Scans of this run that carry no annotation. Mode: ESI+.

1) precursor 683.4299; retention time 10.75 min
158.9601|7%
163.1020|8%
172.1065|8%
189.0803|7%
197.9728|7%
209.0390|7%
218.1369|8%
226.9526|13%
253.2192|8%
428.2563|8%
437.2572|10%
442.4372|7%
476.5574|7%
482.2661|8%
615.3736|8%
616.5654|7%
635.3560|8%
641.6424|7%
680.3788|8%
681.4520|12%
681.5389|9%
683.4335|100%

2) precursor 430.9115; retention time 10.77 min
129.9861|5%
149.0227|8%
158.9651|22%
159.9655|5%
181.2137|5%
213.0697|4%
221.1367|8%
226.9532|100%
226.9966|4%
227.9586|11%
260.0903|4%
315.9594|5%
362.9288|9%
365.0595|5%
388.3381|4%
388.8442|5%
397.7366|4%
416.2412|5%
428.2383|5%
429.1743|11%
429.3203|18%
429.3677|5%

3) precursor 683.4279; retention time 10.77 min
158.9652|8%
197.9673|8%
226.9519|12%
248.2118|9%
275.1373|7%
285.1773|7%
294.9425|7%
295.2092|8%
344.8914|8%
352.8390|8%
362.9748|9%
393.2088|8%
409.0672|8%
414.8780|8%
441.2952|8%
475.8974|8%
530.2812|7%
537.8981|9%
547.1183|8%
681.4229|7%
681.5060|10%
683.4333|100%

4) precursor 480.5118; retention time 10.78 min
127.1472|9%
166.0869|9%
192.8842|10%
226.9517|8%
229.2331|8%
243.1240|10%
256.2632|15%
257.3053|17%
261.0155|9%
292.2519|9%
297.2783|9%
412.2512|8%
441.2978|78%
442.3072|12%
443.3103|8%
456.0286|9%
470.9520|8%
477.4704|10%
477.7618|9%
478.2296|10%
478.2859|11%
480.5126|100%

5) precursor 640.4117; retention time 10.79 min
108.0865|58%
151.1493|59%
226.9539|88%
248.1398|66%
265.9520|59%
300.9932|57%
306.9017|58%
353.8195|63%
354.8347|63%
435.8937|65%
503.0322|55%
525.6354|57%
547.9104|65%
562.9244|80%
569.3092|100%
605.8677|61%
633.3967|69%
637.3578|91%
637.3872|78%
637.4554|69%
638.3815|74%
638.4609|61%

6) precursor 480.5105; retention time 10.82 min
172.0309|7%
185.8837|10%
228.2307|9%
256.2613|24%
269.3087|8%
291.8913|8%
298.3121|7%
315.1639|7%
338.3363|8%
340.3601|10%
344.2301|8%
440.7017|7%
441.3001|87%
442.2957|14%
443.2995|8%
446.7935|8%
447.0754|7%
477.2672|8%
477.5009|8%
478.4059|7%
478.7847|9%
480.5125|100%

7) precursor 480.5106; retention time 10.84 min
116.9086|4%
127.1450|4%
135.0076|4%
141.1652|8%
149.0228|6%
188.1127|4%
228.2300|11%
238.2363|4%
242.2744|4%
256.2627|13%
257.2670|6%
306.8910|4%
398.1694|4%
409.2944|4%
441.2961|35%
441.4191|4%
442.3080|11%
468.7992|4%
477.3174|6%
478.2731|4%
478.3792|5%
480.5136|100%

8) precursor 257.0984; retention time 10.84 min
151.1174|6%
163.1478|5%
212.9709|5%
239.1557|5%
255.2025|7%
255.3170|6%
257.0985|100%

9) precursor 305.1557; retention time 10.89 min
113.0629|7%
158.9648|4%
215.8911|4%
260.9061|5%
302.1364|4%
303.1046|11%
303.1388|7%
305.1570|100%

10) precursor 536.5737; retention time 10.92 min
129.9883|22%
194.9682|10%
197.9743|11%
218.0985|11%
237.2203|10%
265.9606|30%
284.2950|12%
284.3246|12%
285.3014|8%
287.0724|10%
349.2588|8%
352.8312|8%
354.7853|12%
371.1496|9%
492.5526|15%
506.4429|9%
507.2809|8%
534.3051|9%
534.3445|11%
534.3787|9%
534.4979|18%
536.5751|100%

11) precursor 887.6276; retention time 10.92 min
169.0651|7%
219.1373|8%
226.9487|21%
227.2034|7%
265.0986|8%
287.0927|7%
366.2275|9%
430.9276|13%
435.1121|7%
455.2660|12%
455.3102|100%
456.3171|21%
457.3228|11%
460.2326|7%
460.4034|7%
484.8742|9%
515.2365|15%
605.9058|7%
783.5311|10%
785.3762|8%
815.5147|11%
883.2586|7%

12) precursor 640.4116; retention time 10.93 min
108.0801|17%
130.9886|14%
162.1306|14%
184.8863|17%
187.1447|14%
207.0953|18%
226.9507|25%
264.2632|16%
282.3174|14%
336.9285|14%
361.2701|14%
371.2493|14%
385.1868|14%
430.9002|17%
502.1924|14%
546.7827|17%
569.3148|27%
574.4947|24%
597.4443|15%
637.3924|17%
638.6741|15%
640.4092|100%

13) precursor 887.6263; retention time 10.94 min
158.9635|14%
209.0360|10%
216.1747|8%
226.9530|21%
228.9587|9%
292.8916|10%
324.2200|9%
337.0632|9%
345.3643|9%
362.9300|11%
430.9142|14%
438.2772|9%
455.3115|100%
456.3165|14%
457.3170|13%
461.2281|9%
550.7877|10%
575.2760|14%
576.2632|10%
715.4137|9%
816.5234|12%
885.5472|10%

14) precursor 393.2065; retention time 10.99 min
53.0709|4%
90.9993|4%
158.9601|6%
172.0544|6%
179.0660|5%
185.8946|4%
189.0830|4%
226.9493|10%
249.1408|5%
250.1344|4%
343.2006|6%
344.1783|5%
390.2476|3%
391.2288|6%
391.2985|5%
393.2096|100%

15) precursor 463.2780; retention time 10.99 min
127.1517|38%
132.9757|38%
158.9600|70%
158.9877|41%
219.0963|45%
221.1337|41%
226.9502|100%
231.2080|38%
242.9750|33%
259.0545|38%
325.1886|35%
326.8831|49%
333.7175|35%
393.2048|39%
419.3118|92%
422.1947|42%
447.1511|44%
452.2918|42%
452.7914|39%
461.2395|43%
461.3118|49%
461.3781|35%

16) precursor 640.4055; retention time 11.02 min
186.0926|10%
223.1209|9%
226.9542|17%
265.9598|9%
283.2630|15%
295.9720|9%
320.1510|12%
333.9536|10%
336.0080|9%
441.2998|14%
473.1136|10%
496.2825|11%
497.3028|9%
506.9314|10%
514.2573|9%
553.2870|10%
569.3065|9%
576.4380|9%
624.5907|10%
637.3723|9%
637.4331|10%
640.4081|100%

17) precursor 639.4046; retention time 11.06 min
129.9913|6%
141.0635|5%
197.9788|4%
236.1335|5%
247.2155|5%
265.9601|7%
297.0963|5%
309.1999|4%
364.9216|5%
371.1690|6%
392.1831|4%
430.9174|5%
432.9148|5%
444.8793|5%
455.3443|5%
569.3105|5%
607.8968|4%
636.4274|7%
636.5173|5%
637.3367|6%
637.3953|8%
639.4064|100%

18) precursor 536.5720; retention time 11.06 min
129.9896|8%
200.9636|9%
265.9625|39%
266.9596|15%
287.1670|8%
336.9281|9%
340.3526|13%
398.0064|9%
401.9908|12%
430.4337|9%
449.2130|8%
454.4444|8%
463.2951|9%
469.3249|9%
493.4448|9%
494.5334|14%
495.5349|10%
505.7805|9%
522.4683|8%
533.4664|8%
533.5419|12%
536.5795|100%

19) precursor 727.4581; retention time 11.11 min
161.1480|7%
195.1043|5%
201.0763|5%
226.9474|9%
228.1523|6%
235.0122|5%
252.8805|10%
292.1290|5%
320.8639|11%
321.8804|6%
356.3465|5%
550.8669|5%
593.0218|5%
606.4789|5%
616.9292|6%
649.4645|5%
657.3682|10%
663.4569|5%
701.7977|6%
723.5011|6%
724.5507|5%
727.4575|100%

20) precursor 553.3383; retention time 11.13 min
111.0402|7%
155.0446|7%
165.0392|6%
226.9902|6%
285.1361|6%
385.1435|6%
415.9846|6%
441.2141|12%
442.2195|9%
465.2436|7%
482.2565|8%
492.5487|10%
497.2784|100%
498.2790|40%
499.2789|10%
500.3249|7%
504.2591|6%
508.5562|10%
550.0447|6%
550.6259|16%
551.3524|65%
551.6354|9%

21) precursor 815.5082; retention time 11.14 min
132.0704|10%
140.0534|10%
226.9518|38%
228.1311|9%
255.9147|10%
269.8702|9%
270.1711|10%
270.9729|10%
317.8792|10%
337.1432|9%
403.2762|12%
430.8976|10%
431.0898|9%
527.8951|9%
593.3898|9%
615.5750|11%
631.8781|11%
781.5372|9%
790.8679|9%
793.0298|9%
812.6655|9%
815.5126|100%

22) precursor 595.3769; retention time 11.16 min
144.0767|7%
183.0975|7%
209.2174|8%
226.9534|12%
243.1198|8%
251.1962|8%
254.2900|9%
256.9604|9%
265.1765|7%
281.1015|7%
309.1508|7%
312.3248|9%
325.0628|7%
353.8040|7%
362.9303|7%
430.9171|7%
525.2859|30%
525.8309|9%
526.2828|8%
534.5806|11%
593.3613|17%
595.3828|100%

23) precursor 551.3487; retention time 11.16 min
156.0825|9%
158.9626|8%
226.9575|10%
233.1974|10%
239.1401|8%
254.2926|8%
264.3022|9%
276.1681|12%
298.3073|8%
314.1470|9%
413.2739|8%
417.2444|9%
441.2188|9%
455.3060|8%
481.2665|30%
492.5454|13%
493.5508|12%
497.2795|13%
509.5608|9%
534.5408|8%
548.4153|9%
551.3538|100%

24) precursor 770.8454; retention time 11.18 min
81.8764|17%
158.9642|71%
166.9498|19%
226.9508|100%
227.9550|27%
228.9499|17%
288.6936|16%
362.9240|40%
363.9461|17%
417.7570|19%
418.2657|19%
424.7708|16%
430.9121|58%
490.3153|17%
498.8988|36%
498.9600|17%
566.8918|34%
567.8831|24%
600.3976|20%
636.3950|18%
688.1413|23%
757.1174|20%

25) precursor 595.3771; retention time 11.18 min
155.0689|9%
171.0663|8%
184.8904|8%
226.9529|11%
237.1193|8%
237.1408|7%
243.1177|9%
264.1244|8%
268.2906|7%
320.8567|7%
362.9312|12%
393.8996|8%
456.8300|13%
469.2474|11%
525.2865|26%
527.2912|10%
550.5826|7%
558.5503|12%
562.3904|7%
593.3577|11%
593.5605|11%
595.3812|100%

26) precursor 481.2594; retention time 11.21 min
162.9086|5%
183.0262|6%
209.0387|5%
254.1443|6%
256.2578|6%
257.3015|7%
276.9587|7%
287.1497|5%
312.2832|5%
343.2294|5%
383.3215|6%
413.2086|5%
414.1031|6%
433.3407|5%
441.2949|24%
442.3051|4%
443.2968|5%
478.3183|6%
478.4571|8%
479.2522|13%
479.2846|5%
481.2608|100%

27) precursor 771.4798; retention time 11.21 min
140.0592|16%
158.9623|15%
226.9502|90%
231.1591|10%
286.1051|15%
294.9417|13%
306.0716|10%
362.9258|22%
366.2271|10%
411.0631|9%
430.9099|34%
445.7708|9%
494.5321|9%
498.8974|27%
504.3260|10%
566.8867|31%
603.2820|10%
634.8718|9%
701.3965|14%
753.4622|10%
769.5335|11%
771.4839|100%

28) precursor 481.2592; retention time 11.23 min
125.9984|3%
133.0833|3%
142.1267|3%
209.0387|3%
211.1157|3%
226.9560|4%
228.2334|3%
240.2674|3%
266.2826|3%
275.1683|3%
276.1512|3%
315.1811|3%
409.2414|3%
411.2247|4%
413.2654|4%
436.9903|3%
441.2982|16%
442.3009|7%
450.7602|3%
478.3615|3%
479.2674|4%
481.2612|100%

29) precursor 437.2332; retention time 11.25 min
131.0754|3%
184.8872|4%
226.9577|3%
239.1496|3%
252.8731|2%
258.0370|2%
270.3091|2%
298.9656|3%
301.1794|3%
320.8684|6%
369.1934|2%
371.1655|3%
381.8043|4%
386.0002|3%
388.8639|3%
406.2201|2%
434.1417|3%
434.2943|5%
434.7710|4%
435.2108|4%
435.2880|3%
437.2348|100%

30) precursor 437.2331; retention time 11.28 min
163.9955|5%
177.1589|4%
184.1107|5%
184.8882|7%
221.1870|6%
226.9547|4%
252.8679|5%
254.1417|6%
272.1676|5%
292.7965|4%
298.3155|4%
302.1764|4%
321.8736|5%
326.3417|5%
330.1567|5%
371.1731|6%
377.3799|4%
406.2160|9%
433.2795|6%
434.1582|5%
435.2844|6%
437.2356|100%

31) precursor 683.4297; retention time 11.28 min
79.0698|6%
122.0929|5%
129.9884|5%
158.9577|5%
227.9572|6%
238.9649|5%
252.8710|6%
253.0989|6%
281.9366|5%
341.1169|5%
343.0348|6%
362.9322|5%
375.2178|5%
393.1970|5%
401.1894|6%
401.9352|6%
422.1703|5%
430.9042|5%
474.3791|6%
585.4041|6%
599.2426|5%
683.4330|100%

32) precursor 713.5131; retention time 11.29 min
122.0995|9%
158.9602|8%
190.0751|7%
214.1197|8%
226.9504|18%
229.1457|7%
273.1798|9%
314.9626|8%
335.2281|10%
381.3027|8%
390.0186|7%
457.3897|7%
538.0043|9%
541.2221|7%
599.0526|7%
655.5612|8%
663.4066|7%
709.4540|11%
710.4951|9%
711.1302|7%
711.4294|28%
713.5178|100%

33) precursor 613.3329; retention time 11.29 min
130.0179|9%
142.9491|8%
158.9752|9%
217.0713|8%
226.9515|12%
239.0880|8%
255.9344|9%
335.2200|36%
355.0699|11%
356.0704|20%
367.2112|8%
371.2344|8%
408.2724|9%
411.2941|8%
492.5480|10%
609.6723|16%
610.1628|9%
610.4100|9%
610.6022|9%
611.1949|9%
611.3376|15%
613.3375|100%

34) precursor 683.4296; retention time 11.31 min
117.0936|6%
122.0950|8%
140.0542|9%
149.0739|6%
222.0875|8%
233.0089|6%
253.0638|6%
320.8484|6%
346.1636|6%
376.9541|6%
413.2372|6%
430.9032|13%
512.2191|6%
613.3400|17%
627.3840|6%
635.3203|10%
637.4440|6%
641.4149|7%
679.4544|7%
680.9663|6%
681.4438|8%
683.4317|100%

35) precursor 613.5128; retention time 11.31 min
122.0972|100%
132.9870|35%
175.9580|31%
181.0902|30%
239.0907|32%
281.2816|35%
282.3106|33%
284.1595|30%
300.0605|30%
303.2025|30%
335.1802|37%
335.2196|68%
336.2281|49%
356.0706|44%
362.9264|39%
386.3047|37%
393.2122|33%
468.3764|32%
609.6887|36%
610.4147|55%
610.4647|43%
611.3334|32%

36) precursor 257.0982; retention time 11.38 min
134.0910|9%
189.0841|5%
225.1440|7%
255.1196|7%
257.0988|100%

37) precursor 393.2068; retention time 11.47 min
129.9872|3%
149.0260|4%
158.9611|6%
184.8891|3%
201.0312|3%
226.9525|5%
239.1186|3%
252.0865|4%
259.9168|4%
269.0244|4%
308.1578|4%
323.1136|3%
324.1699|4%
334.3502|3%
347.2199|3%
357.1587|3%
362.1977|4%
391.1590|4%
391.2152|3%
391.2759|3%
393.2107|100%

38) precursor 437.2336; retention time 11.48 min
149.0205|6%
184.8891|6%
188.9926|6%
197.9279|5%
210.1223|6%
236.9905|8%
252.8753|6%
265.9614|5%
300.9681|5%
301.1746|5%
310.1559|6%
320.8654|10%
322.8777|5%
368.9522|10%
371.1728|9%
371.2341|5%
373.2809|6%
433.9381|6%
434.2926|8%
435.2129|6%
435.2743|6%
437.2355|100%

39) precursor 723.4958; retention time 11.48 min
145.0483|9%
158.9626|9%
189.0747|10%
193.1246|9%
226.9536|19%
244.1738|9%
265.9614|12%
266.1140|8%
289.2043|9%
311.2572|13%
346.8714|9%
415.2629|10%
495.2907|25%
551.3392|10%
635.5715|9%
657.3676|15%
658.3613|11%
704.3788|10%
719.5001|12%
719.8153|12%
720.5042|9%
723.5027|100%

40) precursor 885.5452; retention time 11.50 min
140.0513|10%
140.1078|11%
158.9691|13%
226.9539|25%
270.9786|11%
283.1242|11%
291.1948|16%
363.9188|10%
381.0852|10%
444.8437|12%
452.5121|10%
456.8408|10%
457.3148|11%
473.2354|10%
668.1776|10%
815.5194|14%
816.5187|10%
856.8895|10%
881.8171|11%
883.5235|15%
883.6703|14%
885.5529|100%

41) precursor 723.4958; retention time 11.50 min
147.0809|22%
174.9512|19%
199.1368|18%
226.9491|29%
228.8175|19%
265.9604|21%
272.9398|22%
298.9090|18%
301.1997|19%
328.1960|21%
353.2093|20%
362.9294|19%
438.2277|19%
441.2912|19%
467.2553|19%
515.9044|20%
636.5273|24%
685.4430|23%
706.4410|25%
720.8069|23%
721.5506|29%
723.4973|100%

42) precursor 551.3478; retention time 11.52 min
158.9628|10%
172.0676|10%
177.1114|8%
193.1830|9%
204.1050|9%
207.1015|9%
227.9545|9%
240.2644|10%
280.3217|9%
282.3189|16%
283.3194|10%
307.2541|10%
340.7204|11%
394.4533|11%
481.2643|14%
482.2664|16%
483.3032|11%
485.2697|9%
492.5446|17%
493.5729|13%
549.3223|15%
551.3531|100%

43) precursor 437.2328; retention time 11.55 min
137.0270|6%
155.0672|6%
173.9863|6%
181.1278|6%
232.9817|6%
252.8660|8%
302.1709|8%
302.9775|6%
304.9797|7%
311.9180|8%
351.1436|6%
367.1805|7%
371.1560|7%
377.3487|7%
393.3704|8%
402.1903|6%
434.2077|11%
434.2450|8%
435.1850|9%
435.2228|12%
435.3443|10%
437.2364|100%

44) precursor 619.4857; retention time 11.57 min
149.0949|2%
194.1266|3%
207.0994|13%
208.1045|3%
226.9492|3%
235.1315|100%
236.1339|14%
264.2058|2%
265.9608|2%
275.1907|3%
291.1923|18%
292.1979|7%
293.2064|10%
304.2711|4%
305.2784|4%
309.2006|3%
321.2768|2%
489.3853|3%
550.4766|3%
573.4805|5%
617.3476|3%
619.4874|12%

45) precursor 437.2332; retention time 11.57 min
145.1129|5%
149.0350|4%
169.0754|3%
184.8917|11%
227.1943|3%
252.8809|4%
257.0592|5%
258.1165|4%
259.1631|3%
298.2498|4%
301.1728|4%
315.1565|4%
320.8624|8%
322.8773|4%
371.1687|3%
406.2086|4%
430.8712|4%
434.1410|3%
434.2530|4%
435.2992|4%
435.3413|5%
437.2350|100%

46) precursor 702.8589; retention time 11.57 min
56.9947|10%
101.0615|10%
158.9638|74%
216.9126|13%
226.9511|100%
263.1740|11%
265.9723|10%
281.1414|9%
288.1997|11%
294.9337|9%
305.9778|10%
321.8982|11%
333.2119|11%
362.9197|23%
409.1248|9%
430.9159|79%
431.9344|12%
498.8990|49%
566.8860|20%
569.3351|13%
662.5396|10%
699.5521|10%

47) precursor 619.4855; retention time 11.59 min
121.0608|7%
149.0913|6%
207.1003|43%
208.1019|9%
221.1121|6%
226.9555|11%
235.1308|100%
236.1324|34%
263.1649|6%
279.1932|7%
291.1954|14%
292.2012|10%
293.2043|14%
294.2080|5%
304.2755|11%
430.9078|5%
475.4138|6%
551.3494|6%
616.3226|6%
616.4859|12%
617.8701|5%
619.4907|33%

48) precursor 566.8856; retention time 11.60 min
96.0982|15%
158.9637|56%
160.9716|11%
206.0859|12%
210.9804|12%
226.9518|100%
227.1948|12%
265.9594|18%
282.3257|14%
284.2953|22%
294.9365|17%
323.2036|15%
362.9272|65%
363.9389|14%
419.2192|13%
430.9139|54%
437.2619|12%
492.4998|13%
520.5722|20%
520.6074|12%
521.6095|11%
548.3485|15%

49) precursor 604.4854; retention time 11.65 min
158.9631|12%
197.9774|12%
226.9509|10%
227.9598|7%
229.0790|8%
265.9691|10%
268.3130|7%
282.3171|8%
347.2122|15%
362.2644|11%
363.2707|8%
397.0852|7%
399.1184|8%
402.3935|7%
422.1654|8%
438.0981|8%
469.9256|7%
485.2947|7%
500.7837|10%
520.5764|10%
566.0107|7%
604.4919|100%

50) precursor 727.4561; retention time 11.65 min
129.0912|7%
145.1008|7%
158.0203|8%
158.9658|12%
200.9569|11%
226.9519|18%
235.1280|8%
249.0618|7%
252.8769|10%
266.1819|8%
320.8677|9%
331.1846|10%
420.8088|8%
430.8379|7%
453.8077|8%
510.3513|8%
524.8339|8%
685.4312|30%
686.4332|12%
687.4294|7%
723.5115|8%
727.4600|100%

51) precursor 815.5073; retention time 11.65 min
126.0632|13%
158.1029|11%
167.0113|10%
174.1253|11%
226.9550|27%
353.1675|10%
391.8280|11%
394.9030|11%
406.9617|12%
421.2826|12%
430.9162|12%
430.9263|20%
469.9238|11%
477.0522|13%
489.3147|12%
580.7269|11%
599.3877|13%
608.8771|16%
731.9731|11%
794.1008|11%
812.7678|10%
815.5076|100%

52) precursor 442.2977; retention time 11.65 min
141.9938|28%
181.1571|24%
199.0943|29%
354.1631|26%
357.1508|25%
377.0815|28%
397.1923|27%
439.2731|28%
442.2974|100%

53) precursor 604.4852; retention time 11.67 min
130.9843|8%
131.0116|10%
158.9642|21%
158.9929|9%
164.9195|8%
209.0594|8%
226.9540|10%
278.7410|8%
282.3152|13%
297.0897|9%
333.9487|11%
401.0939|10%
401.9401|14%
430.9074|8%
437.2308|10%
534.4512|8%
557.4929|8%
573.3466|8%
588.6013|9%
601.4697|9%
602.5205|13%
604.4913|100%

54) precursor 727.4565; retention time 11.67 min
154.0875|4%
158.9678|4%
198.0878|4%
281.2020|4%
358.2470|4%
366.7386|4%
384.2661|5%
449.1569|4%
475.7978|4%
521.0095|4%
541.7828|4%
592.8243|5%
657.3674|5%
677.4702|4%
685.3411|5%
685.4361|100%
685.5312|5%
686.4377|82%
687.4363|10%
688.4392|9%
725.4024|6%
727.4613|65%

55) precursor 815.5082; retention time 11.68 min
149.0742|8%
150.1275|13%
158.9669|17%
159.9656|9%
226.9514|21%
270.9817|11%
285.1708|10%
294.9393|12%
365.3298|9%
384.2466|8%
407.2839|8%
430.9215|12%
455.2981|8%
470.3392|9%
485.7914|9%
508.9171|8%
550.9100|8%
616.0804|8%
636.9177|9%
812.7453|11%
813.4868|11%
815.5097|100%

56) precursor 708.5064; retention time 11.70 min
109.1006|6%
226.9550|5%
383.1412|5%
430.9102|6%
439.2051|50%
440.2041|11%
469.9230|6%
495.2646|100%
496.2675|47%
496.4072|4%
497.2699|7%
551.3289|66%
552.3279|27%
607.3883|16%
608.3997|12%
635.4059|5%
660.9995|4%
663.3487|4%
663.4551|91%
664.4600|29%
665.4577|14%
708.5092|95%

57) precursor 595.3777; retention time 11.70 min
111.0824|9%
140.0490|10%
144.1079|11%
183.1128|11%
199.0933|10%
200.1069|12%
226.9510|12%
232.8816|10%
247.1375|9%
267.2908|9%
268.2997|11%
358.3071|12%
368.7117|9%
492.5489|11%
525.2789|17%
526.2894|23%
526.3380|11%
529.8002|11%
593.1632|10%
593.3614|9%
593.4897|9%
595.3798|100%

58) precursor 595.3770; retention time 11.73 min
140.0479|6%
169.0880|5%
215.0900|5%
226.9522|26%
232.1040|5%
252.8775|8%
257.2694|5%
268.2994|5%
294.9451|7%
315.1559|5%
362.9264|9%
387.2317|5%
440.9261|5%
456.8408|9%
473.1170|5%
516.5334|7%
525.2878|27%
550.5857|6%
592.4024|5%
593.2859|8%
593.3438|8%
595.3771|100%

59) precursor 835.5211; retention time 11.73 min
126.0362|4%
158.9688|4%
171.0615|9%
171.0945|4%
173.0779|100%
173.1337|5%
174.0847|4%
177.1435|7%
226.9504|50%
228.9492|4%
362.9291|7%
430.9105|11%
498.8996|6%
566.8877|8%
634.8765|9%
685.4293|5%
702.8616|14%
703.8597|4%
736.4482|4%
771.5110|5%
781.5920|4%
835.5203|7%

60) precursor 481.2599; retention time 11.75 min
141.1268|6%
171.0634|5%
177.1135|5%
195.1264|6%
209.0444|5%
230.2462|5%
254.2840|7%
254.9891|5%
267.1731|5%
276.2934|6%
313.1878|6%
339.1965|6%
436.5119|5%
440.1454|5%
441.2997|12%
442.3193|5%
478.2700|5%
478.4050|5%
479.2395|10%
479.3457|5%
479.3824|5%
481.2610|100%

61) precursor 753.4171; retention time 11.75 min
94.0647|26%
158.9630|13%
208.1390|9%
226.9503|28%
265.9664|8%
276.1512|10%
347.2306|9%
401.9323|8%
419.2509|16%
499.2660|8%
566.8988|9%
683.4363|17%
685.4330|100%
685.5197|11%
686.4374|63%
687.4472|9%
693.4758|8%
709.3691|11%
713.3543|9%
750.6314|15%
751.5852|10%
753.4277|22%

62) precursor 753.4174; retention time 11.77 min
94.0651|33%
106.9534|9%
136.0899|12%
140.0536|13%
226.9539|41%
230.2496|11%
307.1035|11%
364.0827|10%
440.2127|10%
512.8277|11%
621.4164|17%
663.4344|10%
683.4350|13%
685.4347|100%
686.4385|27%
687.4523|24%
702.8542|10%
731.7531|10%
749.4914|11%
751.4741|17%
751.5092|21%
753.4221|17%

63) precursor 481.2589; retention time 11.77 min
129.9861|5%
252.9658|5%
263.0902|4%
278.8969|4%
295.1543|5%
302.1778|5%
302.9671|5%
350.2155|5%
375.2021|5%
378.0410|6%
395.1200|4%
398.1453|6%
404.2325|5%
411.7379|7%
441.2954|15%
442.3084|6%
462.3745|4%
478.2706|5%
479.2487|7%
479.3669|4%
479.4030|5%
481.2618|100%

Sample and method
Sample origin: Cyanobacteria
Instrument: maXis
Preparation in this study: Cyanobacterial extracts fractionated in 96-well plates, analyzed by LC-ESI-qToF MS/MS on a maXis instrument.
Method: LC-ESI-qToF MS/MS, maXis
Data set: Cyanobacteria
Repository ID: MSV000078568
